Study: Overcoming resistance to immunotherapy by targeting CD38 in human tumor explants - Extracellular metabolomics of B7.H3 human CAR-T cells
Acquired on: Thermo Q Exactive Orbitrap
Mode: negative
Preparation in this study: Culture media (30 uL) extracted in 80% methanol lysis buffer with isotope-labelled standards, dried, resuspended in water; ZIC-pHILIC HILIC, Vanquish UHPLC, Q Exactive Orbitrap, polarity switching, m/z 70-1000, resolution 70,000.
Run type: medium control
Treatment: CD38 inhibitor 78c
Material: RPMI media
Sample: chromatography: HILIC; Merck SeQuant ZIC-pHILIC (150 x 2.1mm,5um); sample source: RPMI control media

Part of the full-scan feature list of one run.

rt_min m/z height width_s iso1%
12.25 391.032 2.4e5 12 -
12.27 293.175 2.4e6 233 -
12.27 87.009 1.4e6 9 -
12.27 310.956 5.4e5 9 -
12.27 272.077 4.7e5 11 -
12.27 126.988 3.6e5 12 -
12.27 434.826 2.6e5 13 -
12.29 293.997 1.6e6 12 -
12.29 336.858 1.4e6 17 -
12.29 212.989 1.1e6 13 10
12.29 363.037 8.3e5 12 17
12.29 75.009 4.7e5 253 -
12.29 217.016 4.5e5 13 -
12.31 456.807 5.9e5 17 -
12.31 191.031 3.3e5 14 -
12.31 236.105 3.2e5 185 -
12.33 294.179 4.6e5 201 -
12.33 381.048 3.9e5 12 -
12.33 238.891 3.4e5 8 -
12.33 362.041 2.3e5 11 -
12.34 96.969 2.6e6 94 -
12.34 372.970 2.4e6 8 14
12.34 371.974 6.3e5 8 -
12.34 218.944 3.8e5 8 -
12.34 133.014 3.8e5 20 -
12.34 177.004 3.0e5 18 -
12.36 137.024 3.8e5 18 -
12.36 170.993 2.5e5 15 -
12.38 175.024 6.5e5 11 -
12.38 158.934 4.4e5 9 -
12.38 127.003 4.1e5 19 -
12.38 205.035 3.8e5 9 -
12.38 260.873 2.4e5 7 -
12.40 387.057 2.5e5 13 -
12.46 163.025 4.7e5 22 -
12.50 321.046 1.5e6 11 11
12.50 365.036 3.5e5 11 -
12.52 259.045 4.7e5 14 11
12.52 277.056 3.3e5 14 -
12.54 285.154 6.6e5 14 12
12.56 237.124 1.3e6 174 -
12.56 261.025 7.1e5 14 10
12.56 305.047 6.6e5 16 -
12.58 317.062 7.8e5 13 10
12.64 335.062 3.0e5 46 -
12.76 333.046 6.4e5 24 13
12.80 319.031 1.1e6 13 13
12.80 239.016 2.5e5 18 -
12.82 208.934 1.7e6 37 -
12.82 159.114 7.3e5 17 7
12.82 210.931 6.7e5 38 -
12.82 286.912 5.3e5 37 -
12.82 336.898 4.1e5 58 -
12.82 174.947 2.9e5 44 -
12.88 288.909 2.7e5 30 -
12.88 313.004 2.4e5 55 -
12.90 359.026 3.5e5 14 20
12.90 298.913 2.6e5 78 -
12.93 147.030 1.1e6 17 6
13.01 261.025 7.7e5 23 11
13.01 310.902 4.1e5 5 -
13.01 292.891 4.1e5 5 -
13.01 194.940 3.1e5 28 -
13.01 370.869 3.0e5 8 -
13.07 238.967 2.4e5 20 -
13.15 370.869 2.9e5 7 -
13.17 122.967 2.3e6 5 -
13.17 228.931 1.6e6 5 -
13.17 162.960 1.6e6 5 -
13.17 188.939 1.1e6 5 -
13.17 184.968 1.0e6 5 -
13.17 140.978 9.4e5 6 -
13.17 80.012 8.4e5 5 -
13.17 166.957 7.9e5 5 -
13.17 144.975 5.3e5 5 -
13.17 103.999 5.0e5 5 -
13.21 381.031 7.0e5 13 14
13.29 194.905 7.7e5 47 -
13.29 240.053 3.1e5 11 -
13.31 323.146 4.7e5 18 15
13.33 485.198 3.3e5 15 23
13.33 321.046 2.4e5 16 -
13.35 235.953 2.7e5 13 -
13.37 231.014 3.5e5 14 -
13.39 159.030 3.3e5 18 -
13.45 96.977 6.9e5 97 -
13.47 265.057 3.3e5 17 -
13.48 203.088 4.4e5 20 11
13.48 145.093 3.6e5 14 -
13.50 313.185 1.7e6 21 13
13.50 185.090 7.2e5 20 -
13.50 145.104 4.7e5 20 -
13.50 320.063 3.8e5 24 -
13.50 298.056 3.7e5 12 15
13.52 161.009 3.0e5 35 -
13.54 142.998 8.9e5 15 -
13.56 347.025 1.9e6 15 15
13.56 124.988 4.1e5 13 -
13.66 154.947 2.4e6 40 -
13.66 232.924 2.0e6 39 -
13.66 126.056 8.1e5 16 -
13.66 310.902 4.3e5 12 -
13.66 276.931 3.4e5 86 -
13.66 217.035 3.4e5 12 -
13.66 370.869 2.6e5 5 -
13.70 233.030 2.8e5 13 -
13.72 145.014 3.0e5 50 -
13.72 105.019 2.6e5 17 -
13.74 127.003 1.6e6 9 6
13.74 126.056 8.7e5 5 -
13.76 115.003 5.4e5 13 -
13.76 341.192 4.6e5 8 15
13.76 292.891 3.8e5 12 -
13.76 233.924 3.1e5 17 -
13.76 116.928 3.1e5 42 -
13.80 235.078 4.6e5 10 -
13.80 94.993 2.9e5 9 -
13.81 293.063 2.5e5 9 -
13.85 391.179 4.7e5 10 15
13.87 96.977 7.1e5 13 -
13.89 239.140 2.8e5 208 -
13.91 113.024 1.1e6 117 -
13.91 126.056 1.0e6 58 -
13.91 88.040 3.3e5 209 -
13.91 105.019 3.1e5 25 -
13.91 173.167 2.5e5 18 -
13.93 94.993 3.3e5 13 -
13.95 96.977 7.6e5 18 -
13.95 131.076 4.4e5 7 -
13.97 173.096 2.2e6 10 -
13.97 213.084 5.7e5 31 19
13.97 142.051 4.6e5 109 -
13.99 173.110 1.3e6 17 -
13.99 175.108 1.1e6 21 12
13.99 173.094 9.5e5 12 -
13.99 347.069 3.8e5 32 -
13.99 196.089 2.9e5 31 -
13.99 583.328 2.3e5 15 -
14.01 173.164 4.3e5 18 -
14.01 83.014 2.6e5 118 -
14.03 117.019 4.6e5 159 -
14.03 383.192 3.3e5 18 -
14.03 445.192 3.1e5 28 -
14.05 543.310 6.0e5 29 25
14.05 138.093 4.7e5 17 -
14.05 891.535 4.6e5 23 48
14.05 369.186 3.7e5 28 -
14.05 271.081 2.8e5 29 -
14.06 869.554 1.0e6 15 37
14.06 717.424 9.4e5 24 33
14.06 619.306 4.3e5 23 25
14.06 385.172 4.2e5 31 -
14.06 211.060 4.1e5 35 -
14.06 705.449 3.2e5 13 -
14.06 357.224 2.6e5 14 -
14.06 77.274 2.5e5 16 -
14.08 178.059 1.3e6 37 -
14.08 114.056 8.3e5 103 8
14.08 131.078 4.2e5 15 -
14.08 251.094 4.0e5 27 -
14.08 557.304 3.9e5 21 34
14.08 531.335 3.5e5 21 -
14.08 209.081 3.4e5 20 -
14.08 131.086 2.9e5 20 -
14.10 130.087 1.2e6 220 17
14.10 132.079 4.7e5 20 -
14.10 173.130 2.8e5 13 -
14.20 100.040 3.2e5 183 -
14.22 169.098 4.6e5 37 -
14.22 739.405 2.6e5 15 32
14.24 154.062 7.6e5 36 -
14.24 565.293 5.9e5 21 -
14.24 164.056 3.5e5 43 -
14.26 391.180 4.9e5 17 14
14.30 174.954 6.8e5 29 -
14.30 115.040 2.9e5 181 -
14.33 173.957 1.1e6 43 14
14.33 155.947 3.2e5 26 -
14.33 233.924 3.0e5 67 -
14.33 105.019 2.6e5 112 -
14.35 232.924 1.9e6 185 -
14.35 96.977 6.5e5 5 -
14.35 235.078 4.7e5 23 -
14.41 235.953 3.2e5 18 -
14.41 313.931 3.1e5 15 -
14.45 286.912 4.0e5 169 -
14.45 232.976 3.5e5 13 -
14.45 301.050 2.6e5 21 -
14.47 89.024 1.9e6 27 -
14.47 187.120 1.2e6 19 8
14.47 208.934 9.6e5 165 -
14.47 96.977 6.7e5 21 -
14.53 347.025 1.2e6 15 14
14.55 272.992 3.2e5 19 -
14.61 210.931 4.0e5 165 -
14.67 333.046 2.7e5 46 -
14.72 175.024 4.6e5 5 -
14.74 273.882 1.4e6 39 -
14.74 270.888 3.2e5 39 -
14.76 116.928 2.1e6 32 -
14.76 192.911 9.4e5 32 -
14.76 435.045 8.1e5 13 17
14.76 274.880 5.4e5 41 -
14.78 196.903 7.4e5 33 -
14.80 350.860 1.3e6 41 26
14.80 428.838 2.6e5 46 33
14.80 117.928 2.4e5 31 -
14.82 100.985 1.2e6 107 -
14.86 276.931 4.2e5 183 -
14.88 149.009 4.5e5 13 -
14.88 299.004 2.5e5 18 -
14.90 242.961 3.3e5 298 -
14.92 298.913 3.6e5 171 -
14.96 258.921 7.2e5 184 -
14.98 96.977 6.6e5 11 -
15.04 112.937 2.1e6 12 -
15.12 175.024 8.2e5 5 -
15.20 101.024 2.3e6 6 -
15.20 89.024 1.7e6 26 -
15.23 96.970 1.0e6 44 -
15.23 95.980 9.0e5 41 -
15.23 96.977 6.2e5 25 -
15.23 310.902 5.2e5 165 -
15.23 292.891 5.0e5 157 -
15.25 198.954 1.0e6 305 -
15.33 94.993 4.3e5 77 -
15.35 184.000 5.8e5 14 8
15.43 396.865 2.7e5 99 -
15.43 260.873 2.6e5 20 -
15.45 238.891 1.4e6 20 -
15.47 94.993 4.1e5 6 -
15.49 474.842 3.3e5 79 -
15.49 414.876 2.5e5 90 -
15.55 406.902 1.1e6 128 -
15.55 328.925 4.6e5 173 -
15.59 89.024 1.6e6 21 -
15.59 336.898 6.5e5 125 -
15.59 484.879 5.4e5 110 31
15.61 135.945 4.3e5 53 -
15.61 170.997 3.7e5 171 -
15.67 95.980 8.8e5 8 -
15.67 175.024 2.8e5 5 -
15.89 96.970 1.1e6 31 -
15.89 95.980 8.2e5 9 -
15.89 135.945 4.4e5 64 -
15.91 96.977 5.9e5 28 -
15.94 370.869 2.8e5 126 -
15.94 197.958 2.7e5 305 -
15.96 89.024 1.7e6 11 -
15.96 94.993 4.4e5 22 -
16.10 467.141 2.7e5 154 -
16.12 411.090 2.9e5 151 -
16.16 94.993 4.8e5 12 -
16.20 89.024 1.6e6 20 -
16.32 96.970 9.1e5 9 -
16.42 101.024 2.0e6 42 -
16.42 89.024 1.6e6 8 -
16.42 95.980 8.4e5 47 -
16.46 250.947 3.7e5 175 -
16.50 270.007 4.6e5 18 17
16.52 89.024 1.4e6 12 -
16.77 89.024 1.6e6 10 -
16.79 95.980 7.9e5 7 -
16.79 175.024 3.9e5 5 -
16.79 320.895 2.5e5 169 -
16.87 89.024 1.5e6 7 -
16.87 95.980 8.2e5 11 -
16.91 100.985 1.3e6 72 -
16.93 154.947 1.9e6 29 -
16.97 235.953 2.4e5 48 -
16.99 101.024 1.8e6 26 -
16.99 89.024 1.5e6 6 -
16.99 96.970 8.9e5 52 -
17.03 96.977 5.5e5 15 -
17.11 89.024 1.6e6 22 -
17.13 95.980 7.9e5 44 -
17.13 172.970 4.0e5 193 -
17.15 313.931 3.2e5 40 -
17.15 154.960 2.4e5 182 -
17.21 116.928 6.3e5 24 -
17.43 101.024 1.9e6 24 -
17.43 204.913 3.2e5 12 -
17.43 180.958 3.0e5 47 -
17.43 178.934 2.4e5 27 -
17.45 244.905 4.4e5 10 -
17.47 200.957 3.4e5 10 -
17.47 246.929 3.1e5 8 -
17.47 120.972 2.9e5 107 -
17.48 266.928 4.5e5 9 -
17.48 82.974 3.1e5 8 -
17.48 261.131 2.5e5 205 -
17.50 246.897 7.5e5 25 -
17.50 434.855 2.8e5 6 -
17.52 162.951 1.3e6 16 -
17.52 102.990 8.5e5 30 -
17.54 417.861 4.6e5 7 -
17.54 372.893 3.4e5 14 -
17.56 306.921 5.0e5 13 -
17.56 699.775 4.3e5 8 -
17.56 168.961 4.0e5 11 -
17.58 162.954 1.6e6 6 -
17.58 180.926 8.8e5 28 -
17.58 208.954 4.0e5 11 -
17.58 84.990 3.5e5 8 -
17.60 400.846 9.9e5 6 -
17.60 82.974 7.1e5 8 -
17.60 823.412 5.2e5 6 -
17.60 386.880 3.5e5 11 -
17.60 162.983 3.3e5 8 -
17.62 754.420 2.0e6 7 -
17.62 813.736 1.9e6 11 -
17.62 335.397 1.4e6 19 -
17.62 286.890 1.1e6 19 -
17.62 228.947 8.6e5 32 -
17.62 403.875 4.5e5 19 -
17.62 923.363 4.1e5 9 -
17.62 91.739 3.5e5 17 -
17.64 898.708 2.0e6 18 -
17.64 979.345 1.7e6 11 -
17.64 296.918 1.5e6 32 -
17.64 825.395 1.5e6 21 -
17.64 91.639 1.5e6 25 -
17.64 944.358 1.2e6 17 -
17.64 720.768 9.0e5 19 -
17.64 103.413 8.7e5 21 -
17.64 547.325 8.4e5 19 -
17.64 759.762 8.2e5 18 -
17.64 162.904 5.4e5 27 -
17.64 87.972 5.2e5 22 -
17.64 99.748 3.9e5 14 -
17.64 97.526 3.7e5 13 -
17.66 162.966 2.0e6 31 -
17.66 719.097 1.5e6 18 -
17.66 402.883 1.2e6 26 -
17.66 352.862 1.2e6 23 -
17.66 931.025 1.1e6 22 -
17.66 917.701 1.0e6 9 -
17.66 874.049 1.0e6 19 -
17.66 655.790 9.4e5 16 -
17.66 919.701 9.2e5 24 -
17.66 966.682 9.0e5 15 -
17.66 909.370 8.4e5 23 -
17.66 314.918 7.8e5 26 -
17.66 865.726 7.6e5 15 116
17.66 761.257 7.3e5 23 -
17.66 392.854 7.0e5 25 -
17.66 85.752 6.5e5 23 -
17.66 87.974 5.5e5 21 -
17.68 931.192 2.5e6 18 -
17.68 838.394 2.3e6 19 -
17.68 878.211 2.3e6 21 74
17.68 790.075 1.8e6 8 -
17.68 204.970 1.4e6 30 -
17.68 855.728 1.3e6 17 -
17.68 91.637 1.3e6 24 -
17.68 909.035 1.3e6 11 -
17.68 334.879 1.2e6 29 -
17.68 384.875 1.2e6 18 -
17.68 888.043 1.1e6 14 -
17.68 165.973 7.3e5 19 -
17.68 124.971 7.1e5 26 -
17.68 817.734 5.8e5 9 -
17.68 97.525 3.5e5 18 -
17.68 498.817 3.4e5 13 -
17.69 295.405 2.3e6 24 -
17.69 749.764 2.1e6 15 -
17.69 454.351 1.8e6 23 -
17.69 362.891 1.8e6 27 -
17.69 156.955 1.8e6 24 -
17.69 767.751 1.6e6 19 104
17.69 205.965 1.5e6 16 -
17.69 951.192 1.3e6 14 93
17.69 972.685 1.2e6 22 -
17.69 527.328 9.9e5 24 -
17.69 76.200 8.6e5 23 -
17.69 76.198 8.1e5 23 -
17.69 739.428 7.9e5 16 -
17.69 245.958 6.2e5 14 -
17.69 646.788 5.1e5 22 -
17.71 966.013 2.3e6 15 -
17.71 162.952 2.0e6 18 -
17.71 124.001 1.9e6 36 -
17.71 420.864 1.8e6 15 -
17.71 315.401 1.7e6 9 -
17.71 303.908 1.6e6 17 -
17.71 803.071 1.6e6 18 79
17.71 271.937 1.3e6 18 -
17.71 190.943 1.3e6 33 -
17.71 79.865 1.3e6 23 -
17.71 270.942 1.2e6 29 -
17.71 697.107 1.2e6 21 90
17.71 79.864 1.2e6 24 -
17.71 416.899 1.1e6 26 -
17.71 161.976 9.6e5 15 -
17.71 268.909 9.2e5 18 -
17.71 833.744 8.4e5 14 -
17.71 73.977 8.3e5 24 -
17.71 70.311 7.9e5 24 -
17.71 323.904 7.8e5 21 -
17.71 966.348 7.2e5 13 -
